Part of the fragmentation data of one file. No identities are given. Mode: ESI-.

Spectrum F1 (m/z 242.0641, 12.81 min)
peak_mz = { 59.0119, 61.9843, 112.0396, 162.8862, 223.8521 };
abundance = { 8, 100, 4, 6, 10 };

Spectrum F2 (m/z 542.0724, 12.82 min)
peak_mz = { 126.9997, 134.0405, 134.0421, 152.9875, 169.0663, 219.9903, 268.2265, 295.1283, 328.0376, 338.0433, 346.0377, 346.0455, 366.8312, 404.0667, 407.9935, 423.9109, 426.0251, 430.0337, 447.1155, 481.2581, 497.0394, 525.0361, 525.0586, 542.0658 };
abundance = { 7, 8, 8, 7, 7, 7, 7, 7, 17, 7, 8, 63, 7, 7, 8, 8, 46, 7, 7, 7, 25, 8, 100, 8 };

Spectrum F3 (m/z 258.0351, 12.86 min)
peak_mz = { 61.9822, 61.9877, 78.9557, 96.9698, 154.9424, 171.0054, 197.9595, 214.9090 };
abundance = { 3, 6, 100, 5, 3, 20, 3, 3 };

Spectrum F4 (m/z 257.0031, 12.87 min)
peak_mz = { 73.0312, 78.9582, 83.0492, 86.0589, 96.9643, 100.9741, 115.0341, 132.9316, 154.9494, 172.9040, 176.9231, 176.9343, 178.9799, 195.1585, 213.0127, 238.8288, 238.9480 };
abundance = { 5, 100, 12, 5, 18, 6, 6, 5, 12, 6, 6, 12, 30, 5, 6, 6, 12 };

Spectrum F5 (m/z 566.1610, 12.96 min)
peak_mz = { 61.9854, 421.9164, 494.9544 };
abundance = { 100, 3, 3 };

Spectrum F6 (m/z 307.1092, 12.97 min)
peak_mz = { 59.0120, 61.9854, 71.0106, 89.0228, 97.0568, 130.0166, 182.9166, 207.0248 };
abundance = { 24, 100, 20, 24, 20, 20, 24, 20 };

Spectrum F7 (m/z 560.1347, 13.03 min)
peak_mz = { 61.9854, 163.0619, 196.0669, 361.1185, 445.0996, 462.1615, 480.1620, 480.1713, 528.5515, 543.1105, 560.1362 };
abundance = { 13, 12, 13, 12, 27, 13, 13, 40, 12, 27, 100 };

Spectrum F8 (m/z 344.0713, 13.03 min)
peak_mz = { 78.9557, 140.0031, 158.9585, 171.0053, 214.0335, 214.0417, 284.2677 };
abundance = { 100, 8, 3, 97, 4, 12, 12 };

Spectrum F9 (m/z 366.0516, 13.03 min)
peak_mz = { 59.0098, 61.9832, 113.0399, 129.0186, 136.0375, 154.0424, 176.0358, 192.9772, 210.1656, 214.0417, 230.0152, 276.0231, 300.0166, 300.0336, 304.0618, 306.0294, 330.0246, 330.0399 };
abundance = { 20, 39, 16, 39, 16, 39, 20, 20, 16, 100, 20, 16, 20, 20, 39, 39, 20, 39 };

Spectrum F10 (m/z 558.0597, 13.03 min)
peak_mz = { 59.0141, 141.0143, 210.9962, 346.0500, 408.0069, 558.0562 };
abundance = { 7, 11, 9, 100, 7, 54 };

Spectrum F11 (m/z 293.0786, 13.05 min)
peak_mz = { 62.9869, 71.0319, 82.0281, 86.0224, 100.0386, 111.0543, 115.0235, 128.0341, 146.0466, 153.0601, 164.0344, 167.0707, 167.0816, 214.9067, 220.1356, 221.1484, 231.0932, 234.0630, 242.0483, 257.0513, 260.0427, 275.0659 };
abundance = { 13, 3, 7, 13, 17, 7, 17, 100, 7, 7, 59, 3, 21, 7, 3, 17, 3, 7, 3, 7, 7, 7 };

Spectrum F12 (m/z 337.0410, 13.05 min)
peak_mz = { 44.9976, 59.0097, 118.1134, 154.9455, 254.9117, 258.9191, 271.0063, 274.8725, 318.8647, 318.8823 };
abundance = { 5, 100, 5, 5, 5, 13, 5, 19, 6, 19 };

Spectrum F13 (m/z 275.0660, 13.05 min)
peak_mz = { 82.0294, 169.1244, 178.9723 };
abundance = { 88, 88, 100 };

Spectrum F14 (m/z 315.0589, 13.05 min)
peak_mz = { 61.9832, 214.9108, 223.0176, 226.9909, 255.2280, 300.0384 };
abundance = { 9, 6, 6, 6, 100, 6 };

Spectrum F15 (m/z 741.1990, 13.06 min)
peak_mz = { 61.9854, 161.0561, 354.0904, 496.4943, 505.1506, 545.1757, 569.1710, 587.1819, 679.0444, 696.1697, 696.2031, 741.2087 };
abundance = { 71, 10, 4, 4, 4, 14, 10, 10, 4, 81, 100, 60 };

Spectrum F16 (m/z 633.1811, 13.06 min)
peak_mz = { 89.0266, 101.0232, 161.0435, 179.0547, 221.0585, 263.0715, 281.0782, 341.1138, 383.1109, 425.1208, 545.1554, 573.1773, 587.1779 };
abundance = { 5, 8, 100, 11, 5, 8, 5, 11, 21, 8, 8, 8, 8 };

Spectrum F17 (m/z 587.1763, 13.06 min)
peak_mz = { 59.0097, 97.0304, 101.0246, 143.0305, 154.0544, 161.0453, 179.0490, 221.0522, 221.0626, 245.0894, 263.0646, 281.0853, 340.9713, 365.0989, 383.1109, 425.1295, 438.9137, 443.0000, 508.9696, 527.0135 };
abundance = { 7, 7, 27, 13, 5, 100, 33, 7, 20, 5, 20, 13, 7, 5, 77, 13, 5, 13, 5, 13 };

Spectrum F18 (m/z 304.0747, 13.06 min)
peak_mz = { 61.9865, 61.9887, 139.9980, 140.0079, 174.9705 };
abundance = { 33, 100, 33, 100, 29 };

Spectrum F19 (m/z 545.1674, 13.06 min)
peak_mz = { 59.0119, 74.0247, 89.0187, 101.0218, 113.0219, 141.0075, 146.9635, 161.0435, 179.0547, 199.9976, 221.0564, 221.0627, 245.0543, 263.0738, 288.0458, 317.0835, 354.9645, 362.8720, 365.0883, 383.1110, 400.8316, 406.8483, 420.8532, 526.7785, 545.1653 };
abundance = { 20, 9, 20, 10, 20, 10, 9, 30, 30, 9, 30, 58, 9, 20, 9, 20, 9, 10, 10, 10, 10, 9, 10, 9, 100 };

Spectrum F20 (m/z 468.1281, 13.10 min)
peak_mz = { 129.0249, 161.0471, 164.0342, 231.0652, 231.0780, 293.0751, 303.9416, 329.8815, 339.0853, 382.8913, 424.1176, 436.8909, 450.1275 };
abundance = { 16, 16, 61, 20, 20, 20, 16, 16, 100, 16, 39, 16, 20 };

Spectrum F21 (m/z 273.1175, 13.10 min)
peak_mz = { 55.0165, 59.0140, 82.9710, 87.0049, 98.0253, 112.0871, 116.9302, 129.0472, 131.0793, 151.0876, 169.0877, 188.9328 };
abundance = { 4, 10, 10, 10, 21, 21, 45, 5, 100, 10, 5, 21 };

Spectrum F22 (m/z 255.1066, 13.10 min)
peak_mz = { 59.0119, 72.9950, 133.0657, 154.0527, 154.9421, 172.9554, 175.0318, 237.2200 };
abundance = { 49, 20, 20, 24, 100, 24, 20, 24 };

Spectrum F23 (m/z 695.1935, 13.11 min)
peak_mz = { 61.9854, 161.0417, 572.1735, 633.2366, 695.1921 };
abundance = { 100, 6, 12, 6, 27 };

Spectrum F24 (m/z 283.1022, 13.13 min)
peak_mz = { 41.0013, 99.0392, 131.0858, 154.0528, 239.1212 };
abundance = { 87, 100, 87, 100, 87 };

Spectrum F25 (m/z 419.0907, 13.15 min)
peak_mz = { 59.0129, 113.0253, 119.0474, 133.0404, 153.0661, 209.0376, 223.0505, 241.1254, 258.9258, 261.0614, 276.9561, 287.1133, 294.8964, 318.8853, 331.1089 };
abundance = { 28, 14, 12, 28, 12, 12, 28, 12, 14, 14, 12, 100, 14, 12, 56 };

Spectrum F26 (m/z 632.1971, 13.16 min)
peak_mz = { 128.0291, 161.0417, 179.0471, 245.0695, 281.0875, 365.8633, 418.7775, 572.1364, 572.1766, 580.7800, 614.1827, 632.1917 };
abundance = { 4, 31, 8, 3, 8, 3, 3, 4, 100, 3, 20, 16 };

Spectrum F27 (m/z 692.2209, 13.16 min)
peak_mz = { 281.0897, 572.1762, 614.1823, 632.1912 };
abundance = { 5, 100, 12, 39 };

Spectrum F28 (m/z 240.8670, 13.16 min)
peak_mz = { 42.9995, 59.0107, 74.9885, 74.9910, 78.9579, 88.9854, 96.9542, 96.9652, 111.0391, 118.9364, 127.0307, 139.0679, 158.9508, 162.8947, 182.9197, 222.8596, 225.0116 };
abundance = { 5, 16, 5, 11, 21, 5, 21, 75, 5, 26, 5, 5, 5, 21, 5, 100, 5 };

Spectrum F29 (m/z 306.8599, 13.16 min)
peak_mz = { 60.9999, 73.0002, 96.9575, 96.9727, 100.9376, 118.9355, 129.0173, 216.8632, 224.8990, 224.9075, 234.8687 };
abundance = { 11, 5, 11, 11, 11, 6, 5, 88, 6, 28, 100 };

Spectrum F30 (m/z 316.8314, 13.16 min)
peak_mz = { 85.0350, 96.9616, 110.0324, 116.9261, 120.9687, 152.9117, 162.9034, 185.0281, 194.8990, 200.9487, 216.8687, 216.8707, 218.8629, 226.8509, 229.2005, 236.8721, 257.2422 };
abundance = { 17, 40, 17, 80, 17, 20, 17, 17, 40, 40, 20, 20, 80, 20, 20, 100, 20 };

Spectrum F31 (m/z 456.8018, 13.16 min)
peak_mz = { 61.9877, 96.9545, 96.9559, 200.9453, 216.9043, 260.8622, 280.8973, 313.0990, 336.8184, 375.0312, 396.7999, 420.8304 };
abundance = { 29, 33, 100, 29, 67, 33, 33, 29, 33, 29, 33, 67 };

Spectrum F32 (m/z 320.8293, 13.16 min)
peak_mz = { 83.0137, 91.0574, 113.0255, 123.0874, 147.0288, 164.0242, 222.8528, 225.0974, 240.8717, 260.8698, 284.8341 };
abundance = { 17, 17, 40, 17, 20, 20, 20, 17, 100, 40, 20 };

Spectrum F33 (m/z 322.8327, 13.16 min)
peak_mz = { 45.9942, 59.0099, 71.0143, 87.0078, 96.9575, 136.9639, 150.0122, 210.9967, 224.8593, 240.8650, 242.8636, 279.1067 };
abundance = { 6, 13, 6, 7, 33, 7, 6, 6, 20, 13, 100, 6 };

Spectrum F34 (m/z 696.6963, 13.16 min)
peak_mz = { 189.9928, 478.7724, 500.7414, 576.7225, 678.9369 };
abundance = { 43, 100, 49, 43, 43 };

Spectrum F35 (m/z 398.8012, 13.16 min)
peak_mz = { 59.0086, 79.9522, 96.9612, 155.0380, 242.8976, 260.8662, 268.9612, 299.8410, 300.8379, 305.0919, 318.8419, 357.6866 };
abundance = { 24, 10, 48, 10, 10, 24, 10, 12, 100, 10, 12, 10 };

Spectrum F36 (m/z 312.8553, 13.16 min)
peak_mz = { 59.0128, 91.0181, 91.0208, 96.9601, 119.0518, 126.9001, 157.0877, 222.8573, 222.8699, 240.8679 };
abundance = { 15, 4, 7, 85, 3, 11, 3, 82, 32, 100 };

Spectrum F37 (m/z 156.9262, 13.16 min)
peak_mz = { 59.0129, 76.9686, 79.9560 };
abundance = { 100, 11, 6 };

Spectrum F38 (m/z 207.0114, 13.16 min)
peak_mz = { 59.0129, 75.0033, 75.0106, 79.9574, 89.0255, 135.0268, 177.0917 };
abundance = { 33, 33, 100, 29, 33, 33, 29 };

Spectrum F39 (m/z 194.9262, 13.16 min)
peak_mz = { 79.9560, 96.9571 };
abundance = { 4, 100 };

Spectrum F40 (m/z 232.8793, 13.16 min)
peak_mz = { 59.0130, 76.9674, 136.9322, 154.9438, 172.9516, 196.8985, 214.9043, 214.9126 };
abundance = { 22, 7, 46, 100, 3, 8, 7, 7 };

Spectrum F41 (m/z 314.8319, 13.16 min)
peak_mz = { 43.0006, 71.0129, 91.0181, 91.0288, 96.9517, 96.9572, 98.9498, 129.0185, 164.8888, 198.9532, 214.9105, 216.8503, 216.8958, 223.0215, 224.8522, 234.8704, 242.8649, 255.2298, 264.9863, 271.0547 };
abundance = { 3, 3, 6, 3, 13, 100, 6, 3, 6, 76, 3, 10, 10, 10, 16, 59, 68, 46, 3, 6 };

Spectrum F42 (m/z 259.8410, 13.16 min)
peak_mz = { 96.9504, 96.9545, 140.0712, 179.8799 };
abundance = { 24, 100, 21, 100 };

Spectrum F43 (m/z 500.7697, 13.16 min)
peak_mz = { 96.9574, 147.9830, 200.9364, 218.9498, 233.1508, 260.8662, 362.8564, 380.8274, 393.2562, 404.7999, 422.8280 };
abundance = { 20, 17, 17, 80, 17, 40, 17, 100, 17, 20, 20 };

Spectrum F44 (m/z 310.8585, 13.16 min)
peak_mz = { 59.0097, 183.0018, 188.9405, 205.1495, 232.9158, 251.1936, 274.8749, 292.8830 };
abundance = { 50, 21, 100, 21, 24, 21, 100, 24 };

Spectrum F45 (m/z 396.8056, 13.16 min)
peak_mz = { 59.0120, 96.9504, 96.9614, 160.8799, 200.9473, 238.8718, 254.8335, 260.8553, 260.8712, 278.8459, 298.8390, 306.9061 };
abundance = { 25, 8, 34, 8, 7, 8, 8, 8, 34, 7, 100, 7 };

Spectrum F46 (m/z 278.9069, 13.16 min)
peak_mz = { 43.0005, 69.0288, 87.0036, 96.9613, 113.0143, 133.0397, 181.0181, 191.0619, 198.9434, 235.0467 };
abundance = { 49, 43, 49, 100, 43, 43, 43, 49, 49, 43 };

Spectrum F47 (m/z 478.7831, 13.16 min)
peak_mz = { 65.0852, 96.9532, 113.0235, 171.0676, 238.8870, 260.8781, 300.8871, 344.8843, 358.8318, 380.8188, 400.8599, 416.7676, 442.7877 };
abundance = { 43, 49, 43, 43, 43, 100, 43, 43, 100, 49, 43, 49, 49 };

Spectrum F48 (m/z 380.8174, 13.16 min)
peak_mz = { 59.0077, 84.0044, 96.9573, 113.9876, 118.9323, 198.0107, 254.9209, 260.8690, 300.8579, 318.8850 };
abundance = { 11, 5, 53, 5, 6, 5, 5, 100, 5, 11 };

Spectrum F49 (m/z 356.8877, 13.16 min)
peak_mz = { 59.0118, 78.9568, 86.9996, 96.9599, 98.9483, 153.0530, 162.8861, 164.8960, 222.8602, 236.8441, 258.9393, 260.8619, 320.8595 };
abundance = { 65, 10, 5, 100, 10, 4, 5, 10, 10, 5, 5, 10, 20 };

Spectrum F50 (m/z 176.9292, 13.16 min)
peak_mz = { 55.0190, 59.0166, 76.9641, 76.9727, 78.9648, 90.9704, 94.9813, 96.9605, 118.9419, 133.0647, 158.9307, 171.0039 };
abundance = { 16, 54, 18, 90, 36, 16, 90, 90, 16, 18, 100, 18 };

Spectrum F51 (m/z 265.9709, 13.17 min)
peak_mz = { 61.9888, 96.9573 };
abundance = { 3, 100 };
